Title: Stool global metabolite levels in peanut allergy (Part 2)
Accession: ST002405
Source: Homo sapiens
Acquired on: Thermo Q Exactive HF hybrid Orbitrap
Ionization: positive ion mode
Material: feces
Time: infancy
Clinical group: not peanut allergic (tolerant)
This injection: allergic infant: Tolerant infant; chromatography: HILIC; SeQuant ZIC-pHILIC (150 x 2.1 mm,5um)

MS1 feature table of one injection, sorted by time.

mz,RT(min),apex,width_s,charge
102.0920,11.28,2.5e5,13,-
235.0781,11.28,2.3e5,19,-
245.2041,11.28,1.4e5,19,-
366.1377,11.28,1.3e5,16,-
203.1036,11.28,1.3e5,12,-
317.1915,11.28,1.2e5,19,-
230.1331,11.28,1.1e5,15,-
127.1233,11.28,1.1e5,15,-
216.5884,11.28,1.0e5,16,-
310.6777,11.30,3.9e5,23,-
212.0525,11.30,3.4e5,13,-
261.1460,11.30,3.3e5,9,-
90.0472,11.30,2.2e5,12,-
164.1287,11.30,1.9e5,8,-
148.0277,11.30,1.3e5,11,-
295.1154,11.30,1.0e5,20,-
279.1200,11.32,4.3e5,17,1
270.1194,11.32,3.5e5,16,-
141.0664,11.32,1.2e5,5,-
262.0938,11.32,1.2e5,12,-
88.0400,11.34,6.9e5,10,-
384.1520,11.34,2.0e5,9,-
164.0526,11.34,1.8e5,15,-
126.0475,11.34,1.8e5,5,-
118.0798,11.34,1.3e5,14,-
212.0539,11.36,5.4e5,16,-
279.1175,11.36,4.6e5,16,1
206.1016,11.36,2.2e5,5,-
88.0764,11.36,1.9e5,22,-
190.1181,11.36,1.5e5,7,-
146.9809,11.36,1.4e5,7,-
249.1456,11.36,1.4e5,12,-
249.1434,11.36,1.4e5,8,-
169.0587,11.36,1.2e5,8,-
203.1749,11.36,1.0e5,25,-
126.0477,11.39,3.6e5,14,-
127.0211,11.39,1.1e5,11,-
172.0609,11.41,8.5e5,20,1
150.0766,11.41,6.7e5,16,-
135.1019,11.41,4.7e5,11,-
106.0869,11.41,2.5e5,18,-
214.0917,11.41,1.7e5,33,-
192.0875,11.41,1.4e5,10,-
131.0536,11.41,1.4e5,18,-
144.0661,11.41,1.2e5,7,-
253.0311,11.41,1.2e5,10,-
121.0695,11.43,2.2e5,14,-
302.1362,11.43,2.0e5,11,-
144.1025,11.43,1.7e5,9,-
130.0868,11.43,1.6e5,11,-
139.0185,11.46,4.3e5,13,-
171.1496,11.46,3.6e5,31,-
269.1119,11.46,1.9e5,13,-
163.0607,11.46,1.5e5,9,-
269.1146,11.46,1.2e5,13,-
141.0664,11.46,1.1e5,10,-
253.0338,11.46,1.0e5,10,-
144.9826,11.48,3.7e5,18,-
106.0871,11.48,1.9e5,10,-
171.0768,11.48,1.7e5,13,-
257.0954,11.48,1.3e5,13,-
84.0814,11.48,1.3e5,5,-
267.0988,11.50,3.8e5,16,-
169.1340,11.50,3.5e5,30,1
219.0969,11.50,2.5e5,14,-
127.0220,11.50,2.1e5,15,-
302.1331,11.50,1.9e5,19,-
90.0400,11.50,1.8e5,19,-
220.0809,11.50,1.6e5,10,-
171.0771,11.50,1.5e5,20,-
174.0879,11.50,1.2e5,19,-
103.1238,11.50,1.2e5,16,-
70.0659,11.50,1.0e5,10,-
206.1026,11.53,6.5e5,20,-
146.0930,11.53,6.5e5,16,-
144.1025,11.53,3.1e5,13,-
219.0985,11.53,2.7e5,18,-
368.1519,11.53,1.7e5,23,1
147.1084,11.53,1.3e5,12,-
189.1701,11.53,1.3e5,14,-
267.0963,11.55,3.8e5,16,1
169.0589,11.55,2.9e5,12,-
171.1133,11.55,2.8e5,22,-
177.0768,11.55,1.2e5,5,-
342.1414,11.57,3.2e5,17,-
383.1182,11.57,2.0e5,11,1
146.9810,11.57,2.0e5,17,-
194.0492,11.57,1.5e5,10,-
383.1143,11.60,2.8e5,10,1
213.0994,11.60,2.2e5,20,-
164.0675,11.60,2.1e5,15,-
169.0977,11.62,8.9e5,28,1
135.1021,11.62,8.4e5,38,1
180.0872,11.62,4.8e5,25,-
342.1380,11.62,3.6e5,16,1
192.1237,11.62,3.6e5,12,-
163.0607,11.62,3.2e5,10,-
190.1192,11.62,3.1e5,14,-
152.1286,11.62,2.9e5,16,-
345.1250,11.62,2.7e5,13,-
90.0920,11.62,2.6e5,16,-
97.0291,11.62,1.6e5,16,-
145.0501,11.62,1.6e5,9,-
125.9964,11.62,1.5e5,11,-
123.0408,11.62,1.3e5,23,-
160.0973,11.62,1.1e5,21,-
291.1364,11.62,1.1e5,9,-
389.1299,11.62,1.1e5,14,-
114.0919,11.64,7.4e5,17,-
323.1435,11.64,4.8e5,16,-
323.1464,11.64,4.8e5,14,-
139.0184,11.64,3.9e5,14,-
157.0614,11.64,3.6e5,12,-
163.1334,11.64,3.5e5,38,-
437.1930,11.64,3.2e5,16,1
144.9826,11.64,2.9e5,17,-
345.1288,11.64,2.7e5,14,-
176.0688,11.64,2.7e5,12,-
351.1746,11.64,2.5e5,16,-
130.0869,11.64,2.4e5,14,-
133.0613,11.64,2.2e5,15,-
337.1445,11.64,1.7e5,11,-
74.0972,11.64,1.7e5,16,-
149.1176,11.64,1.5e5,9,-
319.1987,11.64,1.4e5,8,-
70.0660,11.64,1.3e5,6,-
141.0664,11.64,1.2e5,18,-
175.1492,11.67,4.5e5,12,-
104.0899,11.67,3.5e5,6,-
351.1779,11.67,2.4e5,16,-
162.0767,11.67,2.0e5,13,-
244.1644,11.67,2.0e5,19,-
204.0877,11.67,1.8e5,13,-
175.1436,11.67,1.7e5,10,-
97.9922,11.67,1.4e5,7,-
192.1223,11.67,1.3e5,14,-
149.0580,11.67,1.3e5,8,-
202.0719,11.67,1.2e5,14,-
354.2874,11.67,1.2e5,24,-
152.0710,11.67,1.0e5,16,-
132.0769,11.70,6.9e5,14,-
197.0896,11.70,2.3e5,8,-
244.1671,11.70,2.2e5,13,-
113.0002,11.70,1.8e5,5,-
131.0538,11.70,1.8e5,8,-
85.0291,11.70,1.8e5,19,-
337.1414,11.70,1.7e5,16,-
164.0675,11.70,1.6e5,6,-
264.2739,11.70,1.5e5,12,-
203.1764,11.70,1.5e5,24,-
192.0242,11.70,1.0e5,15,-
504.1831,11.72,1.8e5,10,-
170.0428,11.72,1.7e5,16,-
273.0746,11.72,1.3e5,13,-
128.0183,11.72,1.2e5,6,-
112.0875,11.72,1.1e5,11,-
132.0773,11.74,8.1e5,9,-
176.1031,11.74,3.9e5,10,-
289.1857,11.74,2.6e5,31,-
180.1594,11.74,1.9e5,19,-
176.0555,11.74,1.8e5,6,-
197.0533,11.74,1.7e5,10,-
175.1509,11.74,1.7e5,15,-
73.0290,11.74,1.5e5,15,-
144.9827,11.77,3.1e5,14,-
87.0588,11.77,3.0e5,6,-
148.0287,11.77,2.7e5,10,-
203.1400,11.77,1.6e5,27,-
265.0622,11.77,1.4e5,12,-
434.1885,11.77,1.1e5,17,-
264.1987,11.79,8.6e5,13,1
750.9311,11.79,4.6e5,13,-
104.0324,11.79,3.1e5,7,-
263.1014,11.79,2.8e5,12,-
163.1335,11.79,2.5e5,15,-
249.1093,11.79,2.4e5,9,-
203.1385,11.79,2.1e5,14,-
292.0860,11.79,1.9e5,12,-
289.1888,11.79,1.6e5,20,-
286.1011,11.79,1.5e5,10,-
73.0283,11.79,1.5e5,15,-
263.1049,11.79,1.3e5,13,-
222.0806,11.79,1.1e5,14,-
87.0303,11.82,6.0e5,18,-
292.0833,11.82,2.2e5,10,-
263.1814,11.82,1.5e5,10,-
68.0503,11.84,9.0e5,7,-
87.0592,11.84,6.0e5,13,-
103.8389,11.84,2.4e5,19,-
104.3042,11.84,2.2e5,21,-
97.9919,11.84,1.9e5,10,-
107.8804,11.84,1.7e5,11,-
77.9444,11.84,1.1e5,10,-
86.3634,11.84,1.1e5,15,-
86.0749,11.87,5.3e5,10,-
86.0461,11.87,5.0e5,15,-
354.2838,11.87,1.7e5,9,-
104.0977,11.87,1.6e5,12,-
104.0990,11.87,1.6e5,14,-
104.0450,11.87,1.5e5,11,-
104.1367,11.87,1.4e5,9,-
146.1182,11.89,7.5e5,21,-
104.0328,11.89,5.8e5,7,-
104.0818,11.89,5.7e5,17,-
134.0450,11.89,5.2e5,7,-
82.0658,11.89,4.1e5,17,-
104.0600,11.89,4.0e5,12,-
104.0553,11.89,2.0e5,19,-
103.8191,11.91,6.0e5,11,-
104.3241,11.91,5.1e5,9,-
207.1350,11.91,3.5e5,15,-
176.1120,11.91,2.9e5,4,-
236.1851,11.91,1.9e5,23,-
104.3231,11.93,2.6e5,19,-
119.0837,11.93,1.7e5,7,-
212.1748,11.95,3.3e5,19,-
103.8201,11.95,3.3e5,19,-
207.1329,11.95,2.8e5,13,-
315.1600,11.95,2.6e5,33,-
88.0763,11.95,1.4e5,11,-
87.0596,11.98,6.1e5,18,-
86.0753,11.98,5.0e5,18,-
132.1025,11.98,4.1e5,9,-
139.0557,11.98,2.2e5,8,-
118.1097,12.00,6.2e5,17,-
175.0718,12.00,4.3e5,8,-
315.1566,12.00,3.4e5,30,-
148.0972,12.00,2.2e5,15,-
158.0448,12.00,1.9e5,12,-
220.0809,12.00,1.7e5,15,-
135.1021,12.02,4.2e5,16,-
118.0641,12.02,3.9e5,5,-
102.0636,12.02,2.1e5,18,-
230.1252,12.02,1.9e5,13,-
189.1591,12.02,1.6e5,7,-
248.1120,12.02,1.5e5,12,-
198.0368,12.02,1.5e5,13,-
132.1026,12.05,5.3e5,8,-
144.9827,12.05,2.7e5,5,-
130.0867,12.05,1.3e5,8,-
128.0713,12.07,5.0e5,7,-
233.1506,12.07,3.6e5,13,-
310.1148,12.07,3.3e5,15,1
158.0455,12.07,3.0e5,11,-
300.3438,12.07,2.9e5,13,-
244.2009,12.07,2.1e5,10,-
76.0520,12.07,2.0e5,15,-
220.0828,12.07,1.1e5,22,-
310.1118,12.09,4.0e5,13,1
233.1487,12.09,4.0e5,23,-
212.1767,12.09,3.4e5,47,-
267.1254,12.09,2.9e5,13,-
245.0756,12.09,2.8e5,11,-
148.0975,12.09,2.8e5,11,-
365.1037,12.09,2.7e5,11,-
134.0816,12.09,2.4e5,7,-
139.0558,12.09,2.2e5,8,-
255.1326,12.09,2.0e5,12,-
117.0663,12.09,1.9e5,8,-
198.0383,12.09,1.7e5,5,-
969.7171,12.09,1.4e5,14,-
223.0924,12.09,1.4e5,14,-
193.0083,12.09,1.2e5,11,-
272.1708,12.09,1.1e5,16,-
104.0912,12.12,7.8e5,8,-
188.1831,12.12,2.8e5,13,-
245.0732,12.12,2.0e5,17,-
189.1607,12.12,1.4e5,13,-
214.0902,12.12,1.2e5,12,-
511.1622,12.12,1.2e5,23,-
245.1962,12.12,1.1e5,20,-
255.1352,12.14,2.2e5,8,-
280.1406,12.14,1.9e5,10,-
87.0596,12.14,1.8e5,8,-
79.0439,12.14,1.6e5,12,-
146.0817,12.14,1.2e5,9,-
192.0867,12.14,1.2e5,9,-
77.0371,12.14,1.0e5,8,-
72.0816,12.16,4.9e5,8,-
230.1226,12.16,3.3e5,13,-
150.0766,12.16,1.9e5,11,-
123.0406,12.16,1.8e5,7,-
406.1302,12.16,1.5e5,20,-
76.0523,12.16,1.1e5,9,-
146.1656,12.16,1.1e5,6,-
245.1986,12.16,1.1e5,15,-
156.0774,12.18,3.7e5,19,-
280.1378,12.18,3.4e5,13,-
276.1656,12.18,3.1e5,15,-
107.0537,12.18,2.7e5,13,-
165.0886,12.18,2.5e5,37,-
156.1388,12.18,1.8e5,5,-
150.0139,12.18,1.4e5,6,-
241.0807,12.18,1.3e5,15,-
365.1077,12.18,1.3e5,8,-
87.0591,12.18,1.1e5,8,-
110.0575,12.20,8.7e5,11,-
132.1024,12.20,5.4e5,7,-
276.1680,12.20,3.8e5,12,-
88.0400,12.20,3.4e5,15,-
176.1443,12.20,1.4e5,8,-
205.1194,12.20,1.3e5,16,-
117.0666,12.20,1.3e5,7,-
244.2033,12.20,1.1e5,23,-
406.1347,12.22,1.7e5,22,-
104.0524,12.25,5.5e5,8,-
123.0409,12.25,1.6e5,15,-
470.1810,12.25,1.3e5,13,1
205.1176,12.25,1.2e5,16,-
255.1438,12.25,1.1e5,15,-
219.0981,12.27,8.0e5,15,1
102.1284,12.27,4.1e5,30,-
176.0615,12.27,3.3e5,5,-
214.0599,12.27,1.5e5,15,-
373.1831,12.27,1.5e5,9,-
351.2007,12.27,1.2e5,12,-
407.1505,12.29,3.0e5,19,1
152.1288,12.29,1.6e5,12,-
70.0660,12.29,1.5e5,11,-
384.1521,12.29,1.2e5,12,-
407.1467,12.31,3.3e5,16,1
373.1786,12.31,1.9e5,11,-
410.1649,12.31,1.4e5,12,-
351.1968,12.31,1.2e5,11,-
310.1515,12.31,1.2e5,20,-
220.1298,12.34,7.7e5,12,-
132.1025,12.34,6.5e5,5,-
409.1621,12.34,6.3e5,16,1
242.1119,12.34,6.1e5,15,1
113.0715,12.34,5.6e5,11,-
242.1102,12.34,5.2e5,17,1
409.1659,12.34,5.1e5,17,1
176.1454,12.34,3.6e5,12,1
482.1960,12.34,2.0e5,15,1
245.1122,12.34,2.0e5,15,1
97.9921,12.34,1.4e5,17,-
134.0453,12.34,1.4e5,7,-
310.1480,12.34,1.3e5,17,-
255.1465,12.34,1.2e5,13,-
214.0581,12.34,1.2e5,16,-
177.1004,12.36,3.9e5,15,-
193.0825,12.36,3.5e5,15,-
367.1194,12.36,3.4e5,17,1
482.2009,12.36,2.2e5,15,1
176.0625,12.36,2.2e5,9,-
146.9806,12.36,1.4e5,8,-
204.0876,12.36,1.2e5,19,-
202.1630,12.36,1.2e5,17,-
171.1498,12.38,3.4e5,38,-
504.1779,12.38,2.8e5,15,1
86.0971,12.38,2.7e5,24,-
367.1229,12.38,2.7e5,16,1
173.2060,12.38,2.3e5,8,2
152.1287,12.38,2.2e5,16,-
245.1145,12.38,1.9e5,13,1
336.1383,12.38,1.5e5,12,1
336.1418,12.38,1.3e5,17,1
202.1640,12.38,1.2e5,16,-
180.1596,12.38,1.2e5,28,-
193.0086,12.38,1.2e5,15,-
166.0869,12.38,1.1e5,38,-
248.1619,12.38,1.1e5,15,-
272.1730,12.38,1.0e5,24,-
160.0973,12.41,6.6e5,13,1
244.1646,12.41,3.0e5,44,1
504.1829,12.41,2.4e5,12,1
173.1236,12.41,1.9e5,15,-
358.1200,12.41,1.4e5,13,-
146.0818,12.41,1.4e5,35,-
171.0271,12.41,1.3e5,12,-
185.0565,12.41,1.2e5,7,-
247.1301,12.43,1.5e5,16,1
118.0627,12.43,1.1e5,7,-
144.0660,12.43,1.1e5,17,-
358.1240,12.43,1.0e5,13,-
162.9982,12.45,4.3e5,17,-
220.1300,12.45,3.3e5,5,-
247.1278,12.45,2.1e5,15,1
174.1629,12.45,1.9e5,21,-
234.0764,12.47,4.3e5,13,1
161.0926,12.47,2.4e5,21,-
190.0116,12.51,2.3e5,13,-
213.0992,12.51,2.3e5,34,1
222.1345,12.51,2.2e5,16,-
173.1243,12.51,2.2e5,16,1
222.1328,12.51,2.1e5,13,-
97.9920,12.51,1.6e5,6,-
156.0774,12.51,1.5e5,8,-
113.0717,12.51,1.0e5,6,-
234.0778,12.53,5.6e5,23,-
185.0558,12.53,2.5e5,13,-
192.0332,12.53,1.8e5,13,-
146.9810,12.53,1.2e5,20,-
267.1691,12.56,1.6e5,23,-
282.1198,12.56,1.2e5,15,-
282.1169,12.56,1.1e5,15,-
144.0663,12.56,1.0e5,17,-
232.1649,12.58,1.9e5,19,1
233.1146,12.58,1.2e5,12,-
173.1229,12.58,1.1e5,9,-
